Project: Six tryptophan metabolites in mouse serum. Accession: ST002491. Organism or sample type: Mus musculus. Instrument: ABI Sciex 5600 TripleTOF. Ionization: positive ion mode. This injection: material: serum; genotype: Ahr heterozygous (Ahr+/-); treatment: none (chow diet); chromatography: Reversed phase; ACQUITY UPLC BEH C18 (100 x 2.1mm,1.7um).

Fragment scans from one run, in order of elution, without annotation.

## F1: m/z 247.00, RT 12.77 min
mz_array = { 229.1556, 211.1449, 187.0030, 229.1724, 124.0861, 175.1099, 117.0711, 229.1410, 201.1653, 83.0467, 141.0632, 130.0719, 57.0682, 109.1005, 91.0552, 125.0933, 79.0554, 69.0695 };
intensity_array = { 100, 79, 66, 55, 54, 48, 39, 36, 34, 33, 29, 27, 27, 25, 23, 20, 11, 10 };

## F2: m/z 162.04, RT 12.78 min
mz_array = { 73.0282, 116.0697, 70.0643, 144.0740, 99.9693, 58.9439, 73.9028, 117.0705, 106.0704, 78.0435, 77.0377, 144.0579 };
intensity_array = { 100, 44, 19, 15, 10, 9, 9, 8, 8, 7, 7, 6 };

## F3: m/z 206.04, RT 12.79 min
mz_array = { 160.0921 };
intensity_array = { 100 };

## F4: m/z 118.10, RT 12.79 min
mz_array = { 58.0649, 59.0732, 72.9379, 76.9306, 89.9419, 55.9335, 71.9279, 59.9299 };
intensity_array = { 100, 27, 26, 18, 16, 13, 11, 9 };

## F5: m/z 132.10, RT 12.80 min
mz_array = { 62.9305, 86.0976, 72.9389, 73.9384, 71.9330, 90.9049 };
intensity_array = { 100, 21, 20, 16, 16, 13 };

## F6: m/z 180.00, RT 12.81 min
mz_array = { 138.9901, 94.0705, 57.9411, 95.0467, 120.0816 };
intensity_array = { 100, 62, 32, 31, 23 };

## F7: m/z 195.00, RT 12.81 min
mz_array = { 95.0474, 167.0689, 149.0572, 121.0285, 77.0410, 163.0706, 109.0974, 51.0217, 55.0547, 93.0329, 147.0483, 65.0376, 139.0401, 81.0691, 177.1591, 151.8653, 135.0798, 105.0697, 95.0822, 93.0683 };
intensity_array = { 100, 80, 71, 66, 35, 33, 18, 17, 15, 13, 11, 11, 10, 8, 6, 5, 5, 4, 4, 4 };

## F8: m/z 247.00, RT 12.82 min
mz_array = { 229.1550, 201.1608, 187.1428, 219.1396, 211.1419, 185.1284, 187.1070, 229.1317, 145.0992, 169.1036, 229.0921, 145.1119, 117.0672, 119.0912, 135.0774, 230.9492, 129.0787, 55.0548, 67.0544, 183.1172, 173.1260, 83.0472, 131.0847, 105.0675, 171.0979, 133.1020 };
intensity_array = { 100, 44, 38, 36, 35, 33, 29, 26, 25, 23, 21, 21, 21, 19, 16, 16, 16, 15, 14, 14, 14, 13, 8, 7, 7, 4 };

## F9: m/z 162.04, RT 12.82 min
mz_array = { 73.0290, 116.0674, 116.0750, 70.0647, 144.0683, 146.0919 };
intensity_array = { 100, 38, 19, 16, 12, 9 };

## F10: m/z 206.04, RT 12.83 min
mz_array = { 73.0274, 188.1505, 160.0942 };
intensity_array = { 100, 96, 30 };

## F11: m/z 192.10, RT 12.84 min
mz_array = { 146.1146 };
intensity_array = { 100 };

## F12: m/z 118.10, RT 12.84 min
mz_array = { 58.0655, 72.9365, 59.9312, 76.9320, 59.0736, 89.9402, 71.9304, 55.9335, 61.9266, 91.0593 };
intensity_array = { 100, 31, 18, 15, 15, 12, 12, 6, 5, 4 };

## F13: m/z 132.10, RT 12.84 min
mz_array = { 62.9282, 72.9285, 103.9601, 56.0465, 61.9297 };
intensity_array = { 100, 13, 12, 6, 5 };

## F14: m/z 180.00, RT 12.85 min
mz_array = { 78.0465, 67.0544 };
intensity_array = { 100, 46 };

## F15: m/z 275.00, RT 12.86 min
mz_array = { 257.1904, 239.1851, 257.1501, 213.1674, 159.1116, 149.0598, 131.0817, 128.0562, 125.0976, 117.0746, 97.1005, 160.9723, 115.0528, 91.0519, 55.0571 };
intensity_array = { 100, 88, 73, 66, 43, 28, 26, 26, 25, 25, 22, 14, 12, 11, 8 };

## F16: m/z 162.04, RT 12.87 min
mz_array = { 73.0276, 116.0691, 146.0915, 70.0659, 73.0374, 57.9342, 84.9426, 144.0674, 88.0750 };
intensity_array = { 100, 77, 22, 18, 16, 13, 9, 9, 5 };

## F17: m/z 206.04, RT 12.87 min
mz_array = { 128.0633, 161.0753, 160.1174 };
intensity_array = { 100, 75, 19 };

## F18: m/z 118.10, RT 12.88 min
mz_array = { 58.0655, 72.9371, 59.0725, 76.9351, 59.9306, 55.9338, 71.9297, 89.9399, 57.8882 };
intensity_array = { 100, 31, 22, 18, 16, 13, 7, 6, 4 };

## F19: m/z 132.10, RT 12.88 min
mz_array = { 62.9291, 72.9372, 71.9295, 73.9390, 61.9266, 51.9384, 90.9408, 103.9530 };
intensity_array = { 100, 41, 41, 29, 19, 13, 12, 6 };

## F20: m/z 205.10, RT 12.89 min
mz_array = { 123.0835, 105.0685, 131.0914, 121.0296, 149.0210, 65.0387, 116.0588, 55.0173, 119.0824, 91.0535, 117.9644 };
intensity_array = { 100, 53, 39, 38, 31, 31, 28, 19, 19, 12, 9 };

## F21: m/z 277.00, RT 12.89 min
mz_array = { 259.1595, 163.1096, 155.0805, 91.0539, 235.1646, 231.1363, 231.1684, 147.1042, 133.0990, 79.0554, 147.0810, 81.0693 };
intensity_array = { 100, 23, 22, 21, 20, 20, 20, 16, 15, 12, 11, 8 };

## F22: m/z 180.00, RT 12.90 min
mz_array = { 77.0363, 55.0549 };
intensity_array = { 100, 56 };

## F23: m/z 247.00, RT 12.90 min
mz_array = { 229.1424, 121.0661, 124.0860, 229.1101, 133.0982, 161.0905, 229.1779, 187.1498, 173.1384, 173.0140, 67.0560, 229.1640, 57.0699, 171.0985, 98.9614, 98.9768, 97.0970, 81.0699, 55.0193 };
intensity_array = { 100, 48, 43, 33, 25, 21, 17, 15, 14, 14, 14, 8, 8, 7, 5, 5, 5, 5, 4 };

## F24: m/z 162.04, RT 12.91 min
mz_array = { 73.0294, 116.0761, 116.0513, 70.0678, 146.0983, 116.0641, 99.9701 };
intensity_array = { 100, 55, 15, 12, 11, 8, 5 };

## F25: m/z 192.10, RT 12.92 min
mz_array = { 133.9063 };
intensity_array = { 100 };

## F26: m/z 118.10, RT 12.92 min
mz_array = { 58.0651, 59.0727, 72.9365, 89.9407, 59.9299, 71.9283, 76.9303, 55.9374, 61.9271 };
intensity_array = { 100, 27, 21, 16, 14, 14, 9, 9, 9 };

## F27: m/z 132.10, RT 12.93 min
mz_array = { 62.9293, 61.9266, 90.9435, 103.9580, 72.9400, 103.9501, 90.9061, 72.9300, 102.9551 };
intensity_array = { 100, 20, 20, 15, 14, 13, 12, 11, 4 };

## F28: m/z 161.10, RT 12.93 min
mz_array = { 133.0675, 89.0381, 133.1038, 56.9642, 127.0502, 119.0862, 105.0641 };
intensity_array = { 100, 26, 24, 16, 16, 8, 7 };

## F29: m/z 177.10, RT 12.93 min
mz_array = { 135.9271, 149.0181, 94.8974, 149.0295, 91.0549, 77.0347, 119.0893, 65.0367, 131.0816, 91.0647, 72.9379, 65.0446, 159.1168, 121.0241, 121.1002 };
intensity_array = { 100, 44, 41, 19, 19, 14, 13, 13, 9, 8, 7, 6, 5, 4, 4 };

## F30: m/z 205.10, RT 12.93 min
mz_array = { 149.0252, 79.0572, 123.0778, 146.0641, 132.0417, 129.0709, 149.1372, 107.0841, 91.0526, 65.0363, 105.0699 };
intensity_array = { 100, 62, 58, 57, 54, 53, 29, 24, 22, 14, 12 };

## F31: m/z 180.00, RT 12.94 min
mz_array = { 108.0826, 97.8943, 137.9671 };
intensity_array = { 100, 48, 38 };

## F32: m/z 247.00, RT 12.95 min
mz_array = { 229.1594, 149.0588, 131.0808, 131.0933, 179.1063, 142.9893, 124.0908, 98.9593, 229.0141 };
intensity_array = { 100, 81, 76, 76, 59, 53, 49, 44, 33 };

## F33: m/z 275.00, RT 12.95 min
mz_array = { 257.1782, 239.1694, 125.0988, 202.1543, 171.1003, 248.1669, 215.8847, 117.0711, 81.0655, 105.0684, 217.1611, 199.1482, 91.0549, 173.0983, 152.0638 };
intensity_array = { 100, 46, 29, 28, 24, 23, 14, 14, 12, 10, 10, 9, 5, 4, 4 };

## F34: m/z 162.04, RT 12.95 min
mz_array = { 73.0286, 116.0721, 70.0667, 115.9636, 91.0534, 57.9346 };
intensity_array = { 100, 52, 15, 11, 10, 10 };

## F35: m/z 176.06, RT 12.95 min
mz_array = { 91.0537, 134.9274, 160.1145, 74.9379, 146.0974 };
intensity_array = { 100, 91, 66, 45, 32 };

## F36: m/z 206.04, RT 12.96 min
mz_array = { 206.1245, 206.1079 };
intensity_array = { 100, 67 };

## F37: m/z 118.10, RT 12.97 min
mz_array = { 58.0647, 72.9394, 76.9320, 59.9294, 59.0722, 71.9297, 55.9327, 55.0528, 89.9401, 61.9290 };
intensity_array = { 100, 27, 23, 23, 20, 14, 9, 6, 6, 5 };

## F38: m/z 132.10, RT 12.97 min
mz_array = { 62.9273, 72.9334, 73.9408, 102.9528, 89.9406 };
intensity_array = { 100, 22, 21, 9, 8 };

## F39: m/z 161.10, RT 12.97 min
mz_array = { 133.0626, 133.1054, 115.0514, 91.0533, 84.9580, 146.0821, 105.0693, 98.9324 };
intensity_array = { 100, 93, 73, 71, 46, 45, 38, 25 };

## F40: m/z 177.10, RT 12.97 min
mz_array = { 149.0213, 94.8993, 135.9278, 135.1150, 91.0519, 121.1009, 65.0376, 93.0309, 107.0898, 129.0652, 115.0595, 98.9647, 121.0268 };
intensity_array = { 100, 41, 26, 21, 16, 14, 13, 13, 11, 9, 6, 5, 4 };

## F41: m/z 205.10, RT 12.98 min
mz_array = { 123.0812, 149.0257, 121.0985, 91.0575, 131.0508, 145.1095, 117.0706, 187.1091, 81.0685, 121.0341, 75.9475 };
intensity_array = { 100, 53, 47, 45, 36, 28, 25, 21, 21, 17, 7 };

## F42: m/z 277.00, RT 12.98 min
mz_array = { 259.1678, 217.1613, 119.0868, 207.1340, 103.0589, 231.1415, 195.0659, 77.0345, 129.0703 };
intensity_array = { 100, 73, 54, 54, 50, 38, 35, 22, 21 };

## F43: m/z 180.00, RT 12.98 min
mz_array = { 73.0257, 134.0565 };
intensity_array = { 100, 68 };

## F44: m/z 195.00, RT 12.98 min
mz_array = { 167.0688, 95.0481, 77.0394, 121.0297, 135.1126, 93.0710, 149.0649, 121.0656, 177.1665, 89.0565, 128.0592, 121.1055, 163.0743, 153.0942, 135.0815, 131.0872, 65.0399, 57.9357, 95.0795, 93.0347, 79.0603, 55.0558 };
intensity_array = { 100, 91, 70, 69, 43, 37, 25, 21, 16, 13, 12, 12, 10, 10, 10, 9, 9, 8, 8, 8, 7, 6 };

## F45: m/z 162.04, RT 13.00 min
mz_array = { 73.0272, 116.0718, 57.9338, 72.0477, 70.0703, 131.0800, 88.0763 };
intensity_array = { 100, 64, 16, 11, 7, 7, 5 };

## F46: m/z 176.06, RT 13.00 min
mz_array = { 146.0931, 149.1174, 130.0703, 106.0742 };
intensity_array = { 100, 61, 38, 34 };

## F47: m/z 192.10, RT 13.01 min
mz_array = { 132.9044, 93.0657 };
intensity_array = { 100, 21 };

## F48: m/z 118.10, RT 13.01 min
mz_array = { 58.0650, 59.0736, 76.9329, 59.9300, 72.9385, 71.9322, 61.9303, 55.9327, 89.9403 };
intensity_array = { 100, 28, 22, 17, 11, 11, 9, 8, 7 };

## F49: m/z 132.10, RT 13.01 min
mz_array = { 62.9295, 103.9551, 89.9391, 61.9286, 113.9561, 73.9403, 72.9372, 55.9365, 71.9311 };
intensity_array = { 100, 34, 25, 16, 12, 10, 9, 8, 6 };

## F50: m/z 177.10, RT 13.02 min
mz_array = { 149.0222, 135.9231, 94.8964, 131.0883, 77.0359, 91.0539, 107.0476, 71.9359, 121.0303, 54.9854, 135.1136, 59.9291, 79.0548, 55.9346 };
intensity_array = { 100, 70, 53, 52, 49, 39, 19, 15, 15, 13, 11, 11, 8, 7 };

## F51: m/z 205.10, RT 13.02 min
mz_array = { 131.0874, 91.0532, 159.1212, 145.1010, 119.0838, 121.1017 };
intensity_array = { 100, 97, 73, 53, 32, 16 };
